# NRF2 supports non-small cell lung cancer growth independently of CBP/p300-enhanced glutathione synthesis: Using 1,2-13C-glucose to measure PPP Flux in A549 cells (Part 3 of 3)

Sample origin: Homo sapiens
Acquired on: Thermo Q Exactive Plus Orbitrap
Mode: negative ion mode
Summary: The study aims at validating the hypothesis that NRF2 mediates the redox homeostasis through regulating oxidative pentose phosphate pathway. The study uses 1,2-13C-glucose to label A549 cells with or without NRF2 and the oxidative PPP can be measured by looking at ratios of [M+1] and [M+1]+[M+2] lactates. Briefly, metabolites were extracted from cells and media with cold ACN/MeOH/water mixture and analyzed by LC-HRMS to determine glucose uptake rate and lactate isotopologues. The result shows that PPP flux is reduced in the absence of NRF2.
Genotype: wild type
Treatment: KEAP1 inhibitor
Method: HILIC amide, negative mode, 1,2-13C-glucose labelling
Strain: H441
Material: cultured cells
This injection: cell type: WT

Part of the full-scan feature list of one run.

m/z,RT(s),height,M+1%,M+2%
78.958,348,1.7e6,-,-
91.030,348,1.6e6,-,-
89.023,349,3.7e6,-,-
82.953,349,2.7e6,-,-
88.987,349,2.5e6,-,-
134.046,349,2.2e6,-,-
133.063,349,6.0e5,-,-
133.008,349,5.3e5,-,-
87.007,349,4.9e5,-,-
140.985,349,2.9e5,-,-
119.016,350,1.0e6,-,-
135.029,350,1.0e6,-,-
133.008,350,6.2e5,-,-
132.964,351,5.2e5,-,-
91.030,351,1.5e6,-,-
61.987,351,3.8e6,-,-
132.963,352,5.8e5,-,-
61.987,353,4.1e6,-,-
116.927,353,4.0e6,-,-
119.016,353,1.1e6,-,-
113.014,353,7.3e5,-,-
96.968,353,4.9e6,-,-
155.001,353,4.3e6,-,-
82.953,353,2.7e6,-,-
133.063,353,5.9e5,8,12
132.965,353,5.8e5,-,-
90.046,353,4.4e5,-,-
111.008,354,2.6e6,-,-
87.007,354,4.9e5,-,-
133.008,354,5.8e5,-,-
61.987,354,4.1e6,-,-
82.953,354,2.8e6,-,-
78.958,354,1.5e6,-,-
134.046,355,2.0e6,-,-
136.023,355,9.5e5,-,-
116.927,355,3.7e6,-,-
119.016,355,1.0e6,-,-
113.014,355,7.1e5,-,-
78.958,356,1.4e6,-,-
119.034,356,4.4e5,-,-
155.001,356,4.4e6,-,-
134.046,356,2.2e6,-,-
133.008,356,5.6e5,-,-
119.034,356,4.6e5,-,-
96.968,357,4.9e6,-,-
132.963,357,5.8e5,-,-
61.987,357,4.3e6,-,-
82.953,357,3.2e6,-,-
111.008,357,2.3e6,-,-
60.018,357,4.3e5,-,-
133.064,358,5.4e5,-,-
132.965,358,3.7e5,-,-
155.001,359,4.4e6,-,-
89.023,359,3.0e6,-,-
96.968,359,4.8e6,-,-
127.000,359,1.9e6,-,-
136.023,359,8.7e5,-,-
116.927,359,4.1e6,-,-
78.958,360,1.3e6,-,-
121.028,360,6.0e5,-,-
84.950,360,1.1e6,-,-
113.014,360,5.4e5,-,-
61.017,361,4.9e6,-,-
132.965,361,3.5e5,-,-
61.987,362,5.1e6,-,-
88.039,362,1.8e6,-,-
117.009,362,4.8e5,-,-
119.016,362,1.1e6,-,-
168.989,362,3.1e6,-,-
78.958,363,1.2e6,-,-
134.046,363,2.0e6,-,-
119.034,364,5.1e5,-,-
117.018,364,3.6e5,-,-
88.039,364,1.8e6,-,-
78.958,364,1.2e6,-,-
96.968,364,3.9e6,-,-
135.029,364,1.5e6,-,-
133.008,365,4.6e5,-,-
61.017,365,5.1e6,-,-
133.063,366,4.9e5,8,-
168.989,366,3.3e6,-,-
272.883,366,5.9e5,-,-
87.007,366,3.7e5,-,-
96.968,366,4.0e6,-,-
88.039,366,1.9e6,-,-
134.046,367,1.9e6,-,-
78.958,367,1.1e6,-,-
113.014,367,3.6e5,-,-
132.963,368,4.2e5,-,-
61.987,369,5.1e6,-,-
155.001,369,4.6e6,-,-
88.039,369,2.0e6,-,-
119.016,369,1.1e6,-,-
134.046,369,2.1e6,-,-
78.958,369,1.0e6,-,-
130.086,369,9.6e5,-,-
171.065,369,3.3e5,-,-
96.968,370,4.0e6,-,-
82.953,370,3.2e6,-,-
88.039,370,1.9e6,-,-
132.964,370,4.3e5,-,-
134.046,371,2.0e6,-,-
82.953,371,3.1e6,-,-
114.055,372,1.3e6,-,-
119.034,372,5.1e5,-,-
94.979,372,8.0e5,-,-
116.927,372,3.5e6,-,-
133.063,373,4.1e5,-,-
165.018,373,1.1e6,-,-
78.958,373,1.0e6,-,-
96.968,374,3.9e6,-,-
136.023,374,7.1e5,-,-
119.034,374,4.8e5,-,-
115.003,374,3.9e6,-,-
78.958,374,9.9e5,-,-
132.963,375,3.8e5,-,-
116.927,376,4.1e6,-,-
168.989,376,3.1e6,-,-
134.046,376,2.0e6,-,-
136.023,376,6.6e5,-,-
119.034,376,4.4e5,-,-
132.964,376,4.2e5,-,-
133.008,376,4.2e5,-,-
82.953,376,3.6e6,-,-
114.055,377,1.5e6,-,-
134.046,377,2.0e6,-,-
78.958,377,1.0e6,-,-
194.905,378,3.1e6,-,-
121.028,378,6.1e5,-,-
133.008,378,4.0e5,-,-
132.964,379,3.9e5,-,-
82.953,379,3.5e6,-,-
116.927,380,4.1e6,-,-
115.003,380,3.7e6,-,-
179.055,380,2.8e6,-,-
114.055,380,1.5e6,-,-
133.062,380,3.7e5,-,-
96.968,380,3.8e6,-,-
136.023,381,6.7e5,-,-
119.034,381,4.8e5,-,-
90.046,381,4.4e5,-,-
119.034,382,5.0e5,-,-
133.008,382,3.4e5,-,-
82.953,384,3.5e6,-,-
134.046,384,2.1e6,-,-
133.008,384,3.5e5,-,-
96.968,384,3.5e6,-,-
116.927,385,4.4e6,-,-
82.953,385,3.5e6,-,-
132.964,386,3.4e5,-,-
155.001,386,4.5e6,-,-
82.953,386,3.9e6,-,-
96.968,386,3.3e6,-,-
136.023,386,5.1e5,-,-
119.034,386,4.8e5,-,-
116.927,387,4.6e6,-,-
195.905,387,5.4e5,-,-
168.989,388,3.1e6,-,-
114.055,388,1.4e6,-,-
133.063,388,3.1e5,-,-
134.046,391,2.0e6,-,-
119.034,391,5.0e5,-,-
96.968,392,3.3e6,-,-
84.950,392,1.5e6,-,-
166.983,392,6.7e5,-,-
683.268,392,3.1e5,30,-
119.016,392,9.7e5,-,-
116.927,392,4.4e6,-,-
119.016,394,1.1e6,-,-
111.019,394,9.0e5,-,-
91.030,394,1.3e6,-,-
134.046,395,2.1e6,-,-
136.023,395,4.1e5,-,-
232.924,395,7.6e5,-,-
227.005,395,3.5e5,-,-
96.968,396,2.8e6,-,-
130.086,396,9.8e5,-,-
61.987,396,4.9e6,-,-
134.046,398,2.0e6,-,-
114.055,398,1.5e6,-,-
130.086,398,9.5e5,-,-
119.034,398,5.0e5,-,-
250.981,399,2.9e5,-,-
119.016,400,9.6e5,-,-
89.023,400,2.5e6,-,-
78.958,401,6.7e5,-,-
135.029,401,9.8e5,-,-
168.989,402,3.0e6,-,-
96.968,402,2.7e6,-,-
114.055,402,1.4e6,-,-
119.034,402,5.5e5,-,-
141.019,402,3.3e5,-,-
130.086,402,9.8e5,-,-
119.016,403,9.7e5,-,-
134.017,403,1.7e6,-,-
116.927,404,4.9e6,-,-
134.046,404,2.1e6,-,-
115.003,405,1.4e6,-,-
89.023,405,2.5e6,-,-
96.968,405,2.5e6,-,-
